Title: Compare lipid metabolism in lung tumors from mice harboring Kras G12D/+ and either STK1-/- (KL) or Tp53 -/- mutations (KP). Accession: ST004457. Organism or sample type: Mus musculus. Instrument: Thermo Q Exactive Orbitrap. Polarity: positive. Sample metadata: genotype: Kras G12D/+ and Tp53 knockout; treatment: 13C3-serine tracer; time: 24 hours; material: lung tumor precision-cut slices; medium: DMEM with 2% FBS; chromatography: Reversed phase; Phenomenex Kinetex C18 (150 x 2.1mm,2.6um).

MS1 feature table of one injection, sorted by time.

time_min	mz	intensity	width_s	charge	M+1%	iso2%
12.88	766.610	5.3e6	7	1	47	14
12.88	716.558	4.1e6	7	1	43	-
12.88	1557.231	2.3e6	5	1	101	-
12.88	708.556	1.9e6	9	1	54	-
12.88	802.676	1.7e6	5	1	62	-
12.88	740.557	6.4e5	10	-	-	-
12.89	1339.882	3.3e6	8	1	89	-
12.89	860.613	1.3e6	6	-	-	-
12.89	849.624	1.0e6	7	-	-	-
12.89	1649.294	9.3e5	5	1	86	55
12.89	1110.787	8.0e5	5	1	95	-
12.89	1563.222	7.6e5	8	-	-	-
12.89	1607.244	7.4e5	5	1	127	101
12.89	1545.230	7.3e5	6	1	67	-
12.89	746.671	5.1e5	11	-	-	-
12.90	1622.330	2.6e6	4	1	108	89
12.90	805.680	1.3e6	7	-	-	-
12.90	758.605	1.2e6	7	-	-	-
12.90	873.772	7.5e5	4	-	-	-
12.90	724.563	6.0e5	4	-	-	-
12.92	946.718	2.2e6	6	1	81	28
12.92	782.596	1.2e6	4	-	-	-
12.92	889.700	5.9e5	15	1	77	-
12.92	538.519	5.5e5	9	-	-	-
12.93	569.569	4.0e6	6	-	-	-
12.93	570.573	3.1e6	5	1	40	-
12.93	1357.912	6.1e5	6	-	-	-
12.94	883.757	3.9e6	19	-	-	-
12.94	567.498	3.3e6	8	-	-	-
12.94	1341.889	1.3e6	8	-	-	-
12.94	820.585	1.1e6	7	1	54	-
12.94	1136.803	9.2e5	7	1	104	55
12.94	1361.864	6.2e5	11	-	-	-
12.95	893.832	4.0e6	25	-	-	-
12.95	760.621	1.3e6	8	-	-	-
12.95	895.839	1.1e6	18	-	-	-
12.96	972.735	4.3e6	6	1	59	25
12.96	862.631	3.8e6	7	1	63	-
12.96	589.480	2.9e6	6	1	38	-
12.96	600.571	1.9e6	6	-	-	-
12.96	568.501	1.3e6	7	-	-	-
12.96	559.493	5.6e5	17	-	-	-
12.96	742.611	5.3e5	6	-	-	-
12.97	828.691	4.0e6	6	1	53	23
12.97	758.710	3.2e6	13	1	37	-
12.97	618.581	2.1e6	6	1	60	-
12.97	790.575	1.3e6	5	1	50	-
12.97	884.761	1.3e6	18	-	-	-
12.97	666.639	1.0e6	6	-	-	-
12.97	857.817	5.8e5	11	-	-	-
12.97	938.662	5.3e5	3	-	-	-
12.98	696.613	1.4e6	5	1	48	-
12.98	678.603	8.5e5	5	-	-	-
12.98	761.624	5.9e5	9	-	-	-
12.99	852.801	1.2e6	20	-	-	-
12.99	826.631	1.2e6	10	1	68	-
12.99	867.684	9.2e5	16	1	59	-
12.99	601.574	7.7e5	7	-	-	-
13.00	663.495	3.8e6	5	1	46	11
13.00	623.503	2.9e6	5	1	42	-
13.00	616.529	2.5e6	4	1	38	-
13.00	856.814	9.7e5	26	-	-	-
13.00	845.609	5.6e5	14	-	-	-
13.00	679.469	5.2e5	5	-	-	-
13.00	612.592	6.5e5	9	-	-	-
13.00	978.834	5.7e5	26	-	-	-
13.00	810.637	5.5e5	5	-	-	-
13.01	846.601	1.1e6	4	-	-	-
13.01	562.555	9.9e5	5	1	50	-
13.01	870.622	8.0e5	22	-	-	-
13.02	836.614	3.5e6	7	1	51	-
13.02	851.709	3.4e6	13	1	57	20
13.02	867.717	3.2e6	12	1	69	31
13.02	839.691	2.0e6	9	-	-	-
13.02	975.740	1.9e6	10	-	-	-
13.02	974.817	1.8e6	38	-	-	-
13.02	888.647	1.8e6	7	1	58	-
13.02	580.566	9.2e5	5	1	40	-
13.02	645.558	9.2e5	14	-	-	-
13.02	804.625	6.6e5	13	-	-	-
13.02	646.561	6.3e5	14	-	-	-
13.02	906.821	5.8e5	17	-	-	-
13.03	953.826	4.4e6	37	1	71	31
13.03	811.606	4.3e6	6	-	-	-
13.03	806.569	4.1e6	2	1	41	-
13.03	1020.801	3.5e6	12	1	79	34
13.03	910.822	3.4e6	21	1	61	21
13.03	756.552	2.2e6	2	1	51	-
13.03	864.707	2.2e6	16	1	62	30
13.03	730.538	1.7e6	2	-	-	-
13.03	914.664	1.6e6	6	-	-	-
13.03	809.652	1.2e6	6	1	46	-
13.03	764.522	9.9e5	3	-	-	-
13.03	793.555	8.0e5	8	-	-	-
13.03	741.526	7.0e5	4	-	-	-
13.03	766.538	6.9e5	4	-	-	-
13.03	780.553	6.4e5	4	-	-	-
13.03	839.553	6.2e5	28	-	-	-
13.03	793.593	5.9e5	14	-	-	-
13.03	789.547	5.8e5	21	-	-	-
13.03	662.562	5.8e5	5	-	-	-
13.03	932.843	5.4e5	9	-	-	-
13.05	755.686	5.7e5	9	-	-	-
13.06	848.652	1.2e6	16	1	67	-
13.06	531.462	1.1e6	19	-	-	-
13.06	836.542	9.1e5	26	-	-	-
13.06	876.765	7.5e5	13	-	-	-
13.06	856.774	6.2e5	26	-	-	-
13.06	871.625	5.5e5	19	-	-	-
13.07	822.600	5.0e6	8	-	-	-
13.07	756.591	3.6e6	7	-	-	-
13.07	640.602	3.5e6	16	1	41	-
13.07	799.642	2.1e6	12	-	-	-
13.07	783.653	8.9e5	5	-	-	-
13.07	824.607	1.1e6	7	-	-	-
13.07	689.644	9.2e5	6	1	60	-
13.07	793.570	8.2e5	23	-	-	-
13.07	878.684	6.7e5	7	-	-	-
13.07	655.469	5.2e5	5	-	-	-
13.08	950.780	1.6e6	14	1	58	-
13.08	796.666	5.4e5	9	-	-	-
13.09	639.495	5.1e6	6	1	43	9
13.09	798.638	4.5e6	12	-	-	-
13.09	757.594	1.5e6	8	-	-	-
13.09	782.650	1.5e6	6	-	-	-
13.10	600.506	3.5e6	6	1	22	-
13.10	823.603	3.1e6	6	-	-	-
13.10	810.681	2.9e6	6	-	-	-
13.10	572.525	2.4e6	5	1	37	-
13.10	976.744	1.5e6	9	-	-	-
13.10	797.715	9.5e5	11	-	-	-
13.10	805.630	6.4e5	5	-	-	-
13.11	537.487	3.8e6	5	1	36	-
13.11	799.606	1.6e6	9	-	-	-
13.11	689.511	1.4e6	4	1	39	-
13.11	915.811	1.1e6	20	1	65	-
13.11	649.518	7.0e5	6	-	-	-
13.12	593.514	5.6e6	5	1	35	9
13.12	941.698	3.7e6	14	1	61	-
13.12	666.579	2.6e6	5	1	44	-
13.12	875.710	2.0e6	13	1	56	-
13.12	962.791	1.5e6	15	1	75	40
13.12	948.734	1.5e6	4	1	60	72
13.12	631.469	1.2e6	5	-	-	-
13.12	764.676	1.1e6	17	1	53	-
13.12	667.529	1.1e6	5	1	56	-
13.12	770.650	9.3e5	15	-	-	-
13.12	854.706	7.3e5	5	-	-	-
13.12	1193.824	7.2e5	5	1	91	-
13.12	1003.843	7.1e5	17	-	-	-
13.12	991.714	6.3e5	16	1	83	-
13.12	622.540	6.1e5	6	-	-	-
13.12	934.785	6.1e5	22	-	-	-
13.13	707.541	3.9e6	2	-	-	-
13.13	703.574	3.8e6	2	1	45	-
13.13	806.569	2.5e6	3	1	59	-
13.13	769.592	1.4e6	5	-	-	-
13.13	821.650	1.0e6	12	-	-	-
13.13	788.543	9.1e5	43	-	-	-
13.13	877.795	8.6e5	17	-	-	-
13.13	780.553	8.5e5	4	-	-	-
13.13	818.589	6.3e5	28	-	-	-
13.13	774.541	5.8e5	5	-	-	-
13.13	762.528	5.7e5	25	-	-	-
13.13	721.557	5.5e5	4	-	-	-
13.14	822.637	4.7e6	12	-	-	-
13.14	813.547	1.2e6	27	1	42	-
13.14	754.536	7.6e5	4	-	-	-
13.14	767.686	2.0e6	15	1	50	-
13.14	706.574	1.8e6	5	1	39	-
13.14	1122.773	1.2e6	5	1	64	-
13.14	943.705	7.8e5	17	-	-	-
13.14	642.609	6.5e5	13	-	-	-
13.14	992.758	6.1e5	6	-	-	-
13.14	801.729	6.0e5	14	-	-	-
13.15	857.710	7.3e5	8	1	69	-
13.15	1177.829	5.6e5	6	-	-	-
13.16	750.628	2.3e6	8	1	30	-
13.17	873.618	6.7e5	6	-	-	-
13.17	815.553	5.8e5	20	-	-	-
13.18	696.656	1.6e6	19	-	-	-
13.18	818.704	1.6e6	15	1	33	-
13.18	1341.897	7.1e5	5	1	105	-
13.19	914.664	2.0e6	7	1	66	21
13.19	974.751	1.4e6	6	-	-	-
13.20	872.616	7.0e5	7	-	-	-
13.20	589.555	6.5e5	8	-	-	-
13.20	875.787	5.6e5	15	-	-	-
13.21	802.572	1.4e6	6	1	54	-
13.21	960.734	1.0e6	5	1	61	-
13.21	695.652	5.6e6	19	-	-	-
13.21	665.511	2.0e6	5	1	41	-
13.21	620.597	1.4e6	5	1	48	-
13.21	699.605	7.2e5	13	-	-	-
13.22	825.684	4.8e6	7	1	59	18
13.22	643.529	3.6e6	6	1	41	-
13.23	698.254	3.9e6	5	1	59	46
13.23	625.519	2.0e6	5	1	34	-
13.23	1276.353	1.9e6	8	-	-	-
13.23	626.572	1.4e6	8	-	-	-
